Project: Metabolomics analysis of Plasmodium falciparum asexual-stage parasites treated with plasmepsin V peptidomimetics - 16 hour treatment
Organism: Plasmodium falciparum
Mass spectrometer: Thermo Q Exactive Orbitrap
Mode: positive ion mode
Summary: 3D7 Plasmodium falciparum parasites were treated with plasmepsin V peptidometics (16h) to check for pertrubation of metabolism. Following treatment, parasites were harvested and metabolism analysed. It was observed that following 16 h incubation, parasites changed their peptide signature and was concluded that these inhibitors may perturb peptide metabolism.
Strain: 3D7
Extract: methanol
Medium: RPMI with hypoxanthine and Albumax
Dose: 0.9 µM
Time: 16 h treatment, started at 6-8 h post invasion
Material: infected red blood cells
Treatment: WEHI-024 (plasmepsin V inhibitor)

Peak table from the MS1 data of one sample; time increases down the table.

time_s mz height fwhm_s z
849 277.229 2.7e5 27 -
849 87.079 2.1e5 7 -
849 497.888 1.8e5 12 -
849 423.956 1.5e5 10 -
849 349.766 1.3e5 7 -
849 571.819 1.3e5 10 -
849 115.050 1.2e5 6 -
850 719.683 1.3e5 11 -
850 569.822 1.3e5 9 -
850 338.687 8.5e4 14 -
851 645.752 1.4e5 8 -
851 795.615 5.8e4 10 -
852 358.244 3.1e5 13 -
852 810.578 1.9e5 5 -
852 386.000 8.5e4 12 -
852 333.053 8.1e4 6 -
852 616.174 6.1e4 6 -
853 343.164 3.0e5 16 -
853 495.891 2.2e5 9 -
853 343.305 2.0e5 13 -
853 584.412 1.8e5 8 -
854 226.128 3.3e5 11 -
854 399.089 3.1e5 12 -
854 681.516 2.9e5 110 -
854 348.044 2.5e5 14 -
854 413.288 2.3e5 8 2
854 331.755 2.3e5 10 -
854 244.201 9.4e4 39 -
854 88.075 7.3e4 21 -
855 87.079 3.7e5 10 -
855 163.060 3.4e5 18 -
855 391.283 2.7e5 215 -
855 336.690 1.5e5 8 -
856 114.066 3.4e5 14 -
856 121.069 1.6e5 7 -
858 94.929 4.0e5 6 -
858 422.105 1.7e5 31 -
859 184.105 3.8e5 11 -
860 110.071 3.3e5 23 -
860 413.288 2.2e5 5 -
860 219.038 9.6e4 8 -
860 207.988 7.6e4 8 -
860 195.977 7.3e4 9 -
861 224.128 2.6e5 26 -
861 206.055 2.0e5 5 -
861 367.139 1.3e5 10 -
861 196.031 1.3e5 21 -
862 132.101 3.1e5 9 -
862 616.175 1.4e5 4 -
862 158.021 1.0e5 8 -
863 262.050 2.3e5 13 -
863 184.008 2.0e5 9 -
864 124.999 2.1e5 17 -
864 184.134 1.2e5 7 -
864 212.085 1.2e5 10 -
865 259.985 1.9e5 12 -
865 86.096 1.5e5 5 -
865 98.984 1.5e5 9 -
865 270.118 1.4e5 12 -
865 195.122 1.1e5 16 -
866 184.095 3.5e5 10 -
866 184.003 1.4e5 5 -
866 244.201 1.0e5 17 -
866 300.204 8.0e4 10 -
867 237.108 1.0e5 8 -
867 340.225 7.1e4 9 -
867 462.349 6.9e4 6 -
867 778.609 3.7e4 8 -
868 189.123 8.8e4 10 -
868 301.043 8.0e4 7 -
868 384.150 6.9e4 7 -
869 740.652 9.7e4 8 -
869 97.991 7.3e4 14 -
869 216.867 5.7e4 6 -
869 140.917 4.0e4 7 -
870 166.050 2.0e5 24 -
870 157.074 1.8e5 23 -
870 263.087 1.5e5 10 -
870 219.048 1.1e5 8 -
870 148.071 1.1e5 8 -
870 204.006 8.6e4 15 -
870 815.695 8.3e4 7 -
870 373.233 6.9e4 10 -
870 340.163 3.8e4 10 -
871 306.129 8.9e4 8 -
871 146.980 7.7e4 6 -
871 357.282 7.5e4 7 -
871 840.608 7.3e4 7 -
871 776.609 6.3e4 11 -
871 813.682 5.7e4 16 -
872 340.203 3.8e4 9 -
872 174.087 3.8e4 8 -
873 186.106 1.6e5 13 -
873 342.265 7.2e4 11 -
873 679.570 4.1e4 10 -
873 430.229 4.0e4 12 -
874 323.144 1.2e5 9 -
874 209.164 1.1e5 15 -
874 761.704 9.7e4 14 -
874 763.704 6.8e4 10 -
874 194.877 6.0e4 8 -
874 310.086 3.6e4 5 -
875 145.049 3.2e5 22 -
875 163.060 2.3e5 22 -
875 215.618 1.8e5 14 -
875 148.039 1.5e5 8 -
875 181.090 1.1e5 20 -
875 100.112 1.0e5 16 -
875 149.058 9.4e4 12 -
875 399.839 8.9e4 11 -
875 198.078 8.4e4 7 -
875 399.089 8.4e4 14 -
875 440.787 7.0e4 10 -
875 151.096 6.9e4 16 -
876 148.048 1.6e5 10 -
876 861.660 9.8e4 12 -
876 263.926 9.6e4 14 -
876 284.222 8.5e4 10 -
876 319.892 7.9e4 5 -
877 102.055 3.6e5 23 -
877 256.982 1.7e5 19 -
877 661.751 1.5e5 9 -
877 361.884 9.4e4 6 -
877 384.114 9.1e4 11 -
877 663.749 8.4e4 9 -
877 250.188 6.4e4 10 -
877 617.178 6.3e4 18 -
877 112.087 6.2e4 21 -
877 203.052 4.1e4 11 -
878 146.092 2.4e5 14 -
878 219.004 1.4e5 17 -
878 127.039 1.3e5 11 -
878 209.069 1.3e5 8 -
878 167.034 1.2e5 13 -
878 225.970 1.1e5 9 -
878 461.839 1.1e5 7 -
878 276.155 9.6e4 8 -
878 160.181 4.1e4 15 -
878 408.980 3.8e4 8 -
879 274.103 2.8e5 15 -
879 101.071 2.4e5 5 -
879 404.035 5.0e4 9 -
879 219.062 4.2e4 11 -
880 317.894 1.9e5 15 -
880 276.195 4.6e4 19 -
880 484.892 3.7e4 7 -
881 279.047 1.4e5 16 -
881 162.076 1.0e5 9 -
881 493.299 9.5e4 8 -
881 310.113 8.0e4 3 -
881 218.110 3.9e4 10 -
882 335.063 2.9e5 15 1
882 192.138 1.5e5 26 -
882 472.375 9.6e4 27 -
882 356.937 4.8e4 8 -
882 255.062 3.7e4 7 -
883 413.790 9.4e4 23 -
883 462.850 7.5e4 18 -
883 452.358 5.2e4 24 -
883 264.119 4.1e4 7 -
883 343.306 1.4e5 8 -
884 676.653 2.3e5 6 -
884 456.351 6.1e4 7 -
885 233.035 3.1e5 14 -
885 132.054 2.9e5 17 -
885 252.144 1.3e5 6 -
886 130.033 3.9e5 6 -
886 130.063 2.7e5 14 -
886 147.046 2.1e5 7 -
886 131.047 1.9e5 7 -
886 85.048 1.3e5 5 -
887 168.005 1.6e5 13 -
887 131.058 5.5e4 7 -
888 251.054 3.3e5 93 -
888 331.755 1.9e5 19 -
888 358.164 1.6e5 13 -
888 340.216 1.5e5 27 -
888 422.900 1.4e5 13 -
888 214.100 1.1e5 30 -
888 407.012 5.8e4 11 -
889 349.264 2.1e5 39 -
889 195.079 1.2e5 8 -
889 262.942 1.2e5 6 -
889 186.029 8.7e4 15 -
889 622.811 5.4e4 7 -
889 522.855 4.9e4 11 -
890 293.145 1.7e5 9 -
890 171.076 1.5e5 12 -
890 306.129 1.2e5 9 -
891 131.047 1.7e5 14 -
891 130.010 1.6e5 16 -
891 360.899 1.5e5 7 -
891 322.944 1.4e5 11 -
891 876.571 5.5e4 6 -
892 697.537 1.4e5 21 -
893 178.880 5.3e4 8 -
894 130.065 3.1e5 12 -
894 349.766 1.0e5 10 -
895 130.040 3.1e5 12 -
895 677.655 1.1e5 7 -
896 160.901 1.4e5 66 -
896 340.216 1.4e5 346 -
896 250.118 1.4e5 9 -
896 300.204 1.2e5 13 -
896 114.091 1.1e5 10 -
896 340.226 8.8e4 11 -
896 157.170 5.7e4 11 -
897 147.101 3.1e5 15 -
897 130.070 1.0e5 9 -
898 100.112 1.0e5 14 -
898 719.468 7.9e4 5 -
898 378.071 7.1e4 7 -
898 276.195 7.0e4 4 -
898 489.114 2.6e5 14 1
898 431.072 1.8e5 13 -
898 340.302 1.1e5 369 -
898 167.034 8.2e4 10 -
898 452.359 8.2e4 10 -
898 302.134 6.8e4 13 -
898 309.094 6.1e4 12 -
898 131.048 5.9e4 6 -
898 112.050 5.2e4 12 -
899 173.021 2.3e5 15 -
899 142.026 1.6e5 11 -
899 210.977 1.0e5 10 -
899 248.932 9.2e4 9 -
899 151.096 6.8e4 12 -
899 315.158 6.5e4 9 -
899 90.055 6.1e4 14 -
900 209.165 1.0e5 40 -
900 285.155 7.7e4 9 -
900 286.888 7.4e4 13 -
900 157.074 5.9e4 27 -
901 209.956 1.9e5 10 -
901 247.912 1.2e5 12 -
901 303.879 6.4e4 9 -
901 462.348 4.7e4 9 -
901 308.064 4.5e4 5 -
902 188.103 7.2e4 8 -
902 889.586 5.5e4 9 -
903 527.069 6.1e4 9 -
903 374.003 4.9e4 12 -
903 227.152 3.9e4 9 -
904 230.247 4.4e4 9 -
905 86.060 2.5e5 14 -
905 100.112 9.6e4 6 -
905 112.931 5.1e4 9 -
906 336.047 2.6e5 13 1
906 251.164 7.4e4 4 -
906 318.176 4.8e4 15 -
907 245.169 8.6e4 17 -
907 203.114 6.9e4 8 -
907 375.198 6.0e4 11 -
907 302.565 4.9e4 3 3
908 194.877 1.0e5 68 -
908 958.542 6.6e4 9 -
908 122.586 5.9e4 10 -
908 796.586 4.7e4 7 -
909 808.609 8.5e4 6 -
909 577.698 6.7e4 9 -
909 682.516 5.2e4 11 -
909 1027.500 4.3e4 9 -
909 708.751 4.0e4 12 -
910 246.928 1.4e5 15 -
910 346.884 5.9e4 13 -
910 977.519 4.8e4 6 -
910 156.101 4.4e4 7 -
910 248.926 3.9e4 9 -
911 279.047 1.8e5 23 -
911 616.175 7.3e4 25 -
911 880.569 6.0e4 3 -
911 308.928 4.7e4 7 -
911 128.070 4.2e4 6 -
912 208.972 3.8e5 14 -
912 87.055 1.3e5 10 -
912 116.034 7.8e4 10 -
912 340.190 7.3e4 18 -
912 255.062 7.0e4 52 -
912 205.082 6.5e4 8 -
912 408.884 5.8e4 7 -
912 210.970 5.8e4 10 -
912 227.138 4.9e4 16 -
912 340.339 4.8e4 9 -
912 150.026 4.1e4 6 -
912 156.055 3.7e4 6 -
912 442.784 3.7e4 9 -
913 160.181 6.7e4 28 -
913 218.110 5.6e4 6 -
913 599.400 5.3e4 11 -
913 696.629 4.8e4 5 -
914 1009.518 4.7e4 10 -
914 240.873 4.3e4 8 -
914 641.700 3.8e4 9 -
914 258.118 3.7e4 18 -
915 96.928 2.6e5 34 -
915 266.135 5.5e4 20 -
915 590.610 4.4e4 9 -
915 1108.476 4.0e4 20 -
916 514.699 1.1e5 53 -
916 341.192 8.6e4 14 -
916 827.588 8.5e4 6 -
916 608.087 8.2e4 10 -
916 914.522 6.7e4 6 -
916 1040.520 6.4e4 40 -
916 216.063 5.6e4 10 -
916 646.044 5.2e4 12 -
916 626.677 5.0e4 17 -
916 179.877 4.0e4 9 -
916 351.250 3.9e4 15 -
916 1058.499 3.6e4 13 -
917 281.063 1.9e5 14 -
917 472.376 7.6e4 18 -
917 659.676 7.5e4 8 -
917 813.681 4.3e4 17 -
917 230.247 4.1e4 7 -
917 683.999 4.0e4 9 -
917 416.741 1.1e5 52 -
917 858.587 9.6e4 35 -
917 758.631 9.1e4 40 1
917 639.702 7.6e4 33 -
917 558.720 5.8e4 9 -
917 327.008 5.2e4 9 -
917 908.563 4.9e4 9 -
917 926.544 4.5e4 7 -
917 477.745 4.0e4 33 -
917 340.203 3.8e4 8 -
918 96.928 2.4e5 4 -
918 839.610 8.7e4 26 -
918 757.632 7.0e4 23 -
918 227.114 5.2e4 13 -
918 628.675 5.0e4 15 -
918 916.521 4.4e4 9 -
918 193.143 4.3e4 6 -
919 378.214 1.9e5 36 1
919 578.698 1.3e5 56 -
919 939.566 6.7e4 32 -
919 1178.432 5.9e4 13 -
919 809.608 5.1e4 30 -
919 199.169 4.3e4 9 -
919 263.052 3.9e4 13 -
920 1038.523 7.7e4 6 -
920 140.917 7.4e4 33 -
920 816.564 6.8e4 33 -
920 1007.520 5.1e4 8 -
920 132.102 4.5e4 8 -
920 186.123 4.0e4 15 -
920 143.154 3.7e4 9 -
921 676.655 3.1e5 60 -
921 428.035 1.8e5 17 -
921 978.521 1.1e5 36 -
921 658.677 8.9e4 5 -
921 465.992 6.8e4 13 -
921 151.096 6.6e4 4 -
921 577.698 6.6e4 12 -
921 453.277 5.9e4 18 -
921 227.152 4.9e4 13 -
921 212.074 4.9e4 16 -
921 243.026 4.0e4 11 -
922 838.611 2.5e5 62 -
922 349.054 2.5e5 14 -
922 740.654 2.1e5 57 -
922 878.565 1.3e5 60 -
922 739.655 9.0e4 7 -
922 552.653 7.5e4 9 -
922 472.321 7.3e4 37 2
922 298.993 6.0e4 12 -
922 380.784 5.9e4 10 -
922 608.699 5.7e4 20 -
922 607.699 5.7e4 10 -
922 1127.452 4.1e4 12 1
922 841.611 4.0e4 9 -
922 641.701 3.9e4 26 -
922 746.610 3.9e4 10 -
922 652.610 3.8e4 41 -
922 171.101 3.6e4 19 -
923 316.785 3.5e5 58 -
923 370.753 3.4e5 60 -
923 727.631 6.7e4 17 -
923 336.948 6.6e4 9 -
923 707.654 6.5e4 30 -
923 957.540 6.3e4 9 -
923 392.286 5.8e4 13 -
923 780.608 5.7e4 5 -
923 557.721 4.8e4 13 -
923 1016.476 4.0e4 11 -
923 137.046 3.9e4 11 -
923 503.948 3.8e4 12 -
923 429.240 3.6e4 19 -
924 340.829 2.2e5 65 -
924 440.786 2.1e5 64 -
924 452.698 1.8e5 58 -
924 372.751 1.6e5 51 -
924 424.966 1.0e5 10 -
924 877.566 8.1e4 12 -
924 398.324 6.7e4 9 -
924 857.587 6.6e4 10 -
924 340.327 6.4e4 13 -
924 176.900 5.8e4 10 -
924 826.586 4.6e4 9 -
924 1176.429 3.6e4 7 -
